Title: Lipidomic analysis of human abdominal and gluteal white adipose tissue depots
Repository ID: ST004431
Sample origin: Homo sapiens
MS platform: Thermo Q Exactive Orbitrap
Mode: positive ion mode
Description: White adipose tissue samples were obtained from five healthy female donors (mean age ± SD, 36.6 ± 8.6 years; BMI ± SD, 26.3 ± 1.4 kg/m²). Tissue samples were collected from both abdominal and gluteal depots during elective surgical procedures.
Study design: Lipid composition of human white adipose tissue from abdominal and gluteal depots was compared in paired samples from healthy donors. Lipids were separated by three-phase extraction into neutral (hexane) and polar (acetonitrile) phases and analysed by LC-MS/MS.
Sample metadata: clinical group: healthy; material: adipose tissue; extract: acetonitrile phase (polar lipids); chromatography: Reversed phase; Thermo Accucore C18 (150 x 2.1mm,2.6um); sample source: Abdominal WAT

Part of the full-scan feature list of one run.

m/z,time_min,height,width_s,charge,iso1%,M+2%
860.7718,20.28,2.8e5,19,1,61,-
809.7432,20.28,2.6e5,48,-,-,-
865.7267,20.28,2.3e5,19,1,52,-
732.6008,20.28,2.0e5,13,-,-,-
293.1738,20.28,5.5e4,13,-,-,-
446.8888,20.33,1.2e5,820,-,-,-
631.8103,20.33,7.2e4,152,-,-,-
908.7917,20.33,6.4e4,43,-,-,-
929.7586,20.37,1.5e5,27,1,57,-
834.7559,20.42,3.4e5,40,1,60,-
839.7114,20.42,2.8e5,40,1,55,-
924.8033,20.42,1.5e5,32,1,74,-
782.7244,20.51,3.6e5,16,1,62,-
787.6790,20.51,3.5e5,16,1,55,-
814.6990,20.51,2.0e5,45,-,-,-
371.8854,20.51,5.6e4,32,-,-,-
808.7399,20.55,4.8e5,45,-,-,-
504.3209,20.55,5.7e4,27,-,-,-
532.3860,20.59,6.8e4,45,-,-,-
432.2814,20.64,6.8e4,13,-,-,-
325.2012,20.64,6.8e4,275,-,-,-
640.5883,20.64,5.9e4,32,-,-,-
408.9190,20.64,5.9e4,70,-,-,-
928.8329,20.68,3.2e5,16,1,74,-
411.1198,20.68,8.0e4,643,-,-,-
648.4636,20.68,7.3e4,64,-,-,-
774.2753,20.68,5.8e4,16,-,-,-
894.8096,20.77,7.4e4,107,-,-,-
271.1900,20.77,7.0e4,296,-,-,-
461.3281,20.77,7.0e4,59,-,-,-
710.6302,20.77,6.6e4,75,-,-,-
358.3684,20.77,6.1e4,27,-,-,-
486.3797,20.77,6.1e4,67,-,-,-
903.8176,20.82,4.5e5,24,-,-,-
926.8170,20.82,2.0e5,19,1,67,-
947.7302,20.82,1.5e5,14,-,-,-
285.2985,20.82,8.4e4,75,-,-,-
863.7543,20.82,7.0e4,19,-,-,-
729.5202,20.82,6.5e4,48,-,-,-
371.1018,20.82,6.3e4,72,-,-,-
271.1540,20.82,5.8e4,13,-,-,-
843.6847,20.86,5.5e5,16,1,63,-
769.5272,20.86,2.6e5,16,-,-,-
931.7739,20.86,1.4e5,24,1,56,-
764.5734,20.86,1.3e5,14,-,-,-
549.4886,20.86,9.7e4,349,-,-,-
358.1511,20.86,7.1e4,436,-,-,-
490.3754,20.86,6.4e4,96,-,-,-
272.2223,20.86,6.0e4,21,-,-,-
289.1784,20.86,5.9e4,80,-,-,-
896.7973,20.91,6.9e4,80,-,-,-
341.2690,20.91,6.3e4,30,-,-,-
730.5851,20.96,4.6e5,16,1,52,-
713.5571,20.96,2.2e5,14,-,-,-
459.3030,20.96,7.0e4,99,-,-,-
417.3016,20.96,6.2e4,22,-,-,-
356.2891,21.00,7.4e4,360,-,-,-
369.2640,21.00,5.4e4,16,-,-,-
888.8030,21.04,2.3e5,19,1,69,-
893.7581,21.04,1.6e5,16,1,62,-
531.4094,21.04,7.3e4,250,-,-,-
476.3305,21.04,6.8e4,51,-,-,-
402.8251,21.04,5.8e4,88,-,-,-
817.6699,21.09,1.5e5,11,-,-,-
468.8161,21.09,6.4e4,16,-,-,-
252.0506,21.14,7.0e4,64,-,-,-
328.2572,21.14,6.3e4,19,-,-,-
553.4610,21.18,6.7e4,43,-,-,-
862.7875,21.22,5.7e5,16,1,66,-
867.7430,21.22,4.3e5,16,1,55,-
552.5077,21.22,6.3e4,27,-,-,-
523.4731,21.22,6.0e4,13,-,-,-
275.2011,21.22,5.7e4,21,-,-,-
261.0775,21.22,5.7e4,29,-,-,-
465.3621,21.27,7.2e4,37,-,-,-
488.9566,21.27,5.7e4,40,-,-,-
762.8208,21.31,6.2e4,51,-,-,-
290.8671,21.31,5.9e4,24,-,-,-
836.7716,21.40,5.1e5,27,1,59,18
841.7270,21.40,4.1e5,19,1,54,-
575.8483,21.40,6.7e4,16,-,-,-
371.3274,21.40,6.3e4,205,-,-,-
557.4457,21.45,6.9e4,70,-,-,-
335.2210,21.49,5.7e4,29,-,-,-
541.4514,21.53,6.4e4,37,-,-,-
365.2782,21.53,5.6e4,13,-,-,-
930.8488,21.58,3.0e5,13,1,64,-
464.3749,21.58,7.3e4,171,-,-,-
810.7552,21.62,4.7e5,19,1,56,-
815.7109,21.62,3.2e5,43,1,51,-
928.8342,21.62,2.3e5,13,1,67,-
933.7904,21.62,1.8e5,13,1,64,-
476.3307,21.62,6.4e4,19,-,-,-
468.8160,21.67,6.3e4,37,-,-,-
251.1642,21.67,6.2e4,149,-,-,-
369.2641,21.67,5.9e4,21,-,-,-
341.2690,21.67,5.6e4,51,-,-,-
522.3858,21.71,6.8e4,61,-,-,-
461.3658,21.71,6.8e4,53,-,-,-
255.1960,21.71,6.8e4,235,-,-,-
905.8332,21.76,4.8e5,24,1,33,-
949.7452,21.76,1.6e5,11,-,-,-
575.8481,21.76,6.8e4,13,-,-,-
578.5234,21.76,6.6e4,19,-,-,-
319.2251,21.76,6.1e4,37,-,-,-
372.1364,21.76,5.9e4,37,-,-,-
372.1668,21.76,5.8e4,72,-,-,-
343.1320,21.80,1.5e5,994,-,-,-
710.6306,21.80,7.1e4,16,-,-,-
680.5840,21.85,6.4e4,101,-,-,-
538.8005,21.85,5.9e4,35,-,-,-
408.9187,21.85,5.7e4,16,-,-,-
313.0977,21.89,7.9e4,19,-,-,-
514.8766,21.89,7.6e4,680,-,-,-
863.7536,21.89,6.5e4,61,-,-,-
514.4102,21.93,7.5e4,104,-,-,-
871.7164,21.98,6.2e5,13,1,56,22
640.5886,21.98,7.5e4,51,-,-,-
432.2815,21.98,7.0e4,436,-,-,-
738.6253,21.98,6.9e4,67,-,-,-
465.3622,21.98,5.7e4,61,-,-,-
287.2421,21.98,5.5e4,16,-,-,-
838.8394,22.02,1.4e5,530,-,-,-
687.2025,22.02,5.4e4,21,-,-,-
672.5264,22.02,5.0e4,24,-,-,-
623.3050,22.07,5.8e4,64,-,-,-
252.2042,22.07,5.5e4,13,-,-,-
699.7976,22.11,6.0e4,29,-,-,-
619.3531,22.11,5.7e4,50,-,-,-
490.3755,22.16,5.9e4,61,-,-,-
470.3334,22.16,5.9e4,64,-,-,-
845.7008,22.20,1.1e5,11,-,-,-
821.7446,22.20,6.9e4,83,-,-,-
531.4095,22.20,6.6e4,58,-,-,-
837.7378,22.20,6.6e4,58,-,-,-
427.2460,22.20,6.5e4,24,-,-,-
818.7829,22.20,6.5e4,35,-,-,-
369.4294,22.20,5.4e4,21,-,-,-
890.8187,22.29,2.2e5,19,1,57,-
895.7749,22.29,1.7e5,16,-,-,-
552.5076,22.29,7.4e4,50,-,-,-
640.5887,22.38,6.0e4,19,-,-,-
470.8129,22.38,5.9e4,42,-,-,-
838.7876,22.42,1.5e5,48,1,67,-
843.7430,22.42,1.2e5,42,-,-,-
497.8321,22.42,5.7e4,85,-,-,-
864.8033,22.47,1.9e5,45,1,65,-
869.7585,22.47,1.4e5,37,1,68,-
701.2562,22.47,6.1e4,24,-,-,-
930.8504,22.51,2.0e5,13,1,71,-
935.8066,22.51,1.9e5,13,1,58,-
818.7829,22.51,6.6e4,27,-,-,-
461.3283,22.51,6.2e4,72,-,-,-
635.8808,22.51,6.0e4,35,-,-,-
272.9450,22.55,6.0e4,19,-,-,-
295.2129,22.55,5.9e4,13,-,-,-
289.1784,22.55,5.6e4,19,-,-,-
327.2172,22.55,5.5e4,21,-,-,-
623.3052,22.55,5.2e4,21,-,-,-
558.4371,22.60,7.3e4,149,-,-,-
345.2643,22.60,5.0e4,29,-,-,-
369.2642,22.64,5.9e4,93,-,-,-
275.2010,22.64,5.6e4,24,-,-,-
363.1721,22.64,5.5e4,122,-,-,-
274.8818,22.69,5.9e4,24,-,-,-
925.7631,22.77,2.0e5,13,1,64,-
464.3750,22.77,6.3e4,146,-,-,-
710.6302,22.77,6.0e4,48,-,-,-
488.9568,22.86,7.3e4,61,-,-,-
258.1365,22.86,6.2e4,115,-,-,-
476.3309,22.86,5.9e4,45,-,-,-
315.2728,22.86,5.7e4,69,-,-,-
409.3729,22.86,4.9e4,29,-,-,-
550.2189,22.91,5.2e4,21,-,-,-
383.3163,22.95,6.6e4,101,-,-,-
774.2753,22.95,5.9e4,56,-,-,-
604.7911,22.95,5.8e4,50,-,-,-
313.0979,22.95,5.6e4,21,-,-,-
899.7480,23.00,1.6e5,13,-,-,-
272.9451,23.04,5.5e4,21,-,-,-
640.5885,23.13,6.4e4,83,-,-,-
287.2419,23.13,6.0e4,61,-,-,-
381.2258,23.13,5.3e4,32,-,-,-
252.2042,23.17,6.2e4,35,-,-,-
567.8933,23.22,7.8e4,359,-,-,-
464.8952,23.22,7.2e4,312,-,-,-
261.2219,23.22,4.9e4,24,-,-,-
852.8017,23.26,4.2e5,19,1,52,18
857.7582,23.26,2.8e5,19,1,65,-
648.4644,23.31,5.8e4,19,-,-,-
619.3531,23.35,6.2e4,56,-,-,-
299.1857,23.35,5.5e4,24,-,-,-
684.5780,23.35,5.0e4,30,-,-,-
863.7546,23.40,6.4e4,80,-,-,-
271.1542,23.40,5.1e4,24,-,-,-
652.5531,23.44,5.3e4,19,-,-,-
257.1750,23.44,4.6e4,19,-,-,-
281.2117,23.49,6.8e4,216,-,-,-
872.7741,23.53,5.4e4,30,-,-,-
406.9537,23.53,5.2e4,32,-,-,-
450.3583,23.58,5.5e4,21,-,-,-
335.2210,23.62,6.0e4,35,-,-,-
335.2569,23.62,5.6e4,37,-,-,-
876.7355,23.62,5.4e4,16,-,-,-
523.4733,23.67,6.7e4,53,-,-,-
490.3757,23.71,6.4e4,96,-,-,-
272.2225,23.71,5.8e4,136,-,-,-
900.8031,23.71,4.7e4,29,-,-,-
932.8657,23.75,1.0e5,19,-,-,-
937.8215,23.75,8.6e4,11,-,-,-
358.1510,23.75,6.7e4,173,-,-,-
541.4515,23.75,5.8e4,11,-,-,-
371.8852,23.75,5.7e4,80,-,-,-
635.8809,23.80,7.2e4,67,-,-,-
328.2572,23.80,6.3e4,205,-,-,-
297.2065,23.80,5.6e4,45,-,-,-
461.3659,23.80,5.5e4,66,-,-,-
558.4371,23.84,6.5e4,67,-,-,-
504.3209,23.84,5.4e4,19,-,-,-
356.3893,23.89,5.6e4,43,-,-,-
341.2691,23.93,7.0e4,207,-,-,-
313.0977,23.93,5.8e4,40,-,-,-
906.8531,23.98,2.4e5,13,1,64,-
911.8054,23.98,2.0e5,16,1,69,-
648.4638,23.98,6.8e4,48,-,-,-
687.2029,23.98,6.5e4,37,-,-,-
894.8107,23.98,6.5e4,37,-,-,-
359.8594,23.98,6.4e4,146,-,-,-
598.5067,23.98,5.6e4,114,-,-,-
604.7911,23.98,5.6e4,32,-,-,-
680.5838,24.02,6.4e4,109,-,-,-
342.2642,24.06,6.3e4,107,-,-,-
740.6405,24.11,7.7e4,296,-,-,-
541.4517,24.11,6.4e4,21,-,-,-
295.2128,24.11,6.3e4,83,-,-,-
532.3860,24.11,6.1e4,69,-,-,-
701.2553,24.11,6.1e4,27,-,-,-
287.2421,24.11,5.2e4,37,-,-,-
275.2011,24.15,6.5e4,61,-,-,-
406.9535,24.15,5.7e4,24,-,-,-
497.8319,24.20,6.2e4,72,-,-,-
522.3860,24.24,5.3e4,29,-,-,-
885.7893,24.29,7.2e4,11,-,-,-
271.1541,24.29,5.8e4,35,-,-,-
258.2069,24.29,5.6e4,19,-,-,-
478.1793,24.33,6.1e4,88,-,-,-
326.2330,24.37,7.9e4,721,-,-,-
565.8197,24.37,5.2e4,43,-,-,-
371.3273,24.42,6.3e4,35,-,-,-
351.2531,24.42,5.6e4,13,-,-,-
821.7446,24.46,6.4e4,104,-,-,-
476.3308,24.46,5.9e4,32,-,-,-
593.5994,24.46,5.3e4,27,-,-,-
687.2032,24.46,5.3e4,32,-,-,-
585.4775,24.46,5.1e4,32,-,-,-
561.1105,24.51,6.3e4,112,-,-,-
550.2190,24.51,5.6e4,27,-,-,-
909.7938,24.51,5.6e4,27,-,-,-
855.8301,24.51,5.5e4,19,-,-,-
894.8101,24.55,7.0e4,16,-,-,-
531.4092,24.55,6.6e4,83,-,-,-
727.6284,24.55,5.0e4,21,-,-,-
719.8553,24.60,1.4e5,658,-,-,-
474.3433,24.60,5.4e4,43,-,-,-
369.2641,24.64,5.9e4,88,-,-,-
294.2410,24.68,7.4e4,53,-,-,-
852.7315,24.68,5.5e4,24,-,-,-
365.2782,24.73,7.2e4,221,-,-,-
490.3755,24.73,7.2e4,35,-,-,-
832.2421,24.73,6.2e4,35,-,-,-
266.1735,24.73,6.0e4,56,-,-,-
432.9192,24.73,5.8e4,40,-,-,-
701.2554,24.77,5.8e4,13,-,-,-
514.4105,24.82,6.1e4,35,-,-,-
351.2532,24.82,6.1e4,13,-,-,-
762.8209,24.86,7.8e4,298,-,-,-
489.8769,24.86,6.8e4,43,-,-,-
641.4676,24.86,6.5e4,43,-,-,-
820.7796,24.86,5.3e4,32,-,-,-
331.2847,24.91,5.4e4,16,-,-,-
770.8523,24.95,2.1e5,578,-,-,-
752.7917,24.95,8.6e4,274,-,-,-
342.2641,24.95,5.8e4,24,-,-,-
427.2462,24.99,6.2e4,144,-,-,-
461.3654,24.99,5.5e4,21,-,-,-
906.8282,25.04,8.9e4,114,-,-,-
488.9567,25.04,8.2e4,223,-,-,-
303.1585,25.04,7.2e4,183,-,-,-
556.9441,25.04,6.1e4,11,-,-,-
774.2749,25.04,5.4e4,19,-,-,-
652.5534,25.04,5.0e4,37,-,-,-
688.5221,25.08,6.5e4,64,-,-,-
615.5791,25.08,6.5e4,24,-,-,-
845.8014,25.08,6.3e4,106,-,-,-
476.3308,25.08,6.1e4,32,-,-,-
575.8485,25.13,6.7e4,263,-,-,-
623.3050,25.17,6.9e4,133,-,-,-
406.9536,25.17,6.1e4,69,-,-,-
896.7982,25.22,8.8e4,242,-,-,-
460.9252,25.22,8.6e4,540,-,-,-
272.2225,25.22,6.6e4,74,-,-,-
302.2331,25.22,6.4e4,37,-,-,-
532.3858,25.22,5.6e4,13,-,-,-
754.6198,25.22,5.3e4,37,-,-,-
908.7915,25.26,6.7e4,88,-,-,-
509.3888,25.26,6.3e4,27,-,-,-
287.2419,25.26,5.4e4,24,-,-,-
894.8098,25.30,6.5e4,85,-,-,-
863.7543,25.35,8.0e4,96,-,-,-
710.6294,25.35,6.5e4,88,-,-,-
464.9125,25.35,5.9e4,35,-,-,-
426.2188,25.35,5.6e4,77,-,-,-
457.2779,25.35,5.1e4,21,-,-,-
777.8140,25.39,9.4e4,666,-,-,-
474.9413,25.39,9.2e4,554,-,-,-
738.6255,25.39,7.4e4,354,-,-,-
680.5837,25.39,6.8e4,37,-,-,-
311.1269,25.39,6.0e4,24,-,-,-
358.1509,25.39,5.1e4,11,-,-,-
504.3207,25.39,5.1e4,21,-,-,-
659.5150,25.44,5.6e4,16,-,-,-
328.2571,25.53,7.1e4,19,-,-,-
566.5714,25.53,6.1e4,19,-,-,-
275.2010,25.53,6.0e4,13,-,-,-
652.5532,25.53,5.3e4,24,-,-,-
499.9059,25.57,1.0e5,671,-,-,-
295.2126,25.57,5.8e4,24,-,-,-
342.2639,25.57,5.5e4,29,-,-,-
369.2641,25.61,6.4e4,16,-,-,-
619.3532,25.61,6.3e4,143,-,-,-
623.3051,25.61,6.0e4,96,-,-,-
964.7859,25.61,5.9e4,50,-,-,-
464.3750,25.66,6.5e4,29,-,-,-
684.5783,25.66,6.2e4,32,-,-,-
363.1722,25.66,5.1e4,64,-,-,-
329.3611,25.66,5.1e4,32,-,-,-
672.5261,25.70,6.7e4,96,-,-,-
291.8720,25.70,5.9e4,32,-,-,-
518.3705,25.70,5.7e4,24,-,-,-
593.5995,25.70,5.4e4,50,-,-,-
635.8804,25.70,4.9e4,29,-,-,-
818.7821,25.75,9.2e4,231,-,-,-
699.7975,25.75,8.1e4,274,-,-,-
509.3884,25.75,5.6e4,13,-,-,-
345.2642,25.75,5.4e4,66,-,-,-
327.2172,25.75,5.2e4,16,-,-,-
863.7544,25.79,5.8e4,42,-,-,-
426.2188,25.79,5.3e4,11,-,-,-
461.3662,25.84,5.5e4,35,-,-,-
351.2533,25.84,5.5e4,29,-,-,-
832.2421,25.88,6.6e4,58,1,75,-
876.7372,25.88,6.4e4,42,-,-,-
271.1539,25.92,6.0e4,32,-,-,-
820.7796,25.92,5.4e4,45,-,-,-
597.4414,25.92,5.3e4,13,-,-,-
371.8852,25.97,5.8e4,29,-,-,-
489.8769,25.97,5.4e4,45,-,-,-
680.5833,26.01,6.3e4,16,-,-,-
275.2010,26.01,6.1e4,42,-,-,-
460.2935,26.01,5.4e4,29,-,-,-
427.2463,26.06,5.6e4,37,-,-,-
627.5404,26.10,8.3e4,920,-,-,-
341.0944,26.10,5.3e4,34,-,-,-
450.3585,26.14,7.8e4,21,-,-,-
352.9845,26.14,6.0e4,50,-,-,-
261.1491,26.14,5.8e4,53,-,-,-
315.1789,26.14,5.5e4,19,-,-,-
476.3311,26.14,5.4e4,27,-,-,-
271.1158,26.14,5.1e4,21,-,-,-
305.1736,26.19,5.7e4,40,-,-,-
299.1476,26.19,5.2e4,32,-,-,-
740.6402,26.23,6.8e4,77,-,-,-
271.1541,26.23,5.5e4,11,-,-,-
420.9690,26.28,7.0e4,204,-,-,-
557.8647,26.32,6.7e4,16,-,-,-
522.3856,26.32,6.0e4,19,-,-,-
258.2069,26.32,5.2e4,29,-,-,-
532.3856,26.37,8.3e4,125,-,-,-
652.5531,26.37,5.8e4,29,-,-,-
421.8893,26.41,7.4e4,197,-,-,-
710.6295,26.45,6.0e4,50,-,-,-
514.4103,26.50,6.2e4,96,-,-,-
633.8072,26.50,5.3e4,27,-,-,-
684.5790,26.54,5.8e4,24,-,-,-
356.3893,26.59,6.0e4,45,-,-,-
461.3657,26.59,6.0e4,21,-,-,-
640.5888,26.63,6.9e4,165,-,-,-
504.3210,26.63,6.4e4,114,-,-,-
297.2065,26.68,5.3e4,37,-,-,-
351.2531,26.72,6.0e4,21,-,-,-
317.3056,26.72,5.2e4,24,-,-,-
522.3858,26.76,6.4e4,16,-,-,-
327.2171,26.76,5.4e4,50,-,-,-
863.7539,26.81,6.3e4,27,-,-,-
774.2743,26.81,6.1e4,29,-,-,-
342.2641,26.85,6.2e4,58,-,-,-
256.8212,26.85,4.9e4,16,-,-,-
271.1160,26.90,5.7e4,29,-,-,-
337.2165,26.94,8.9e4,403,-,-,-
363.1722,26.94,8.0e4,143,-,-,-
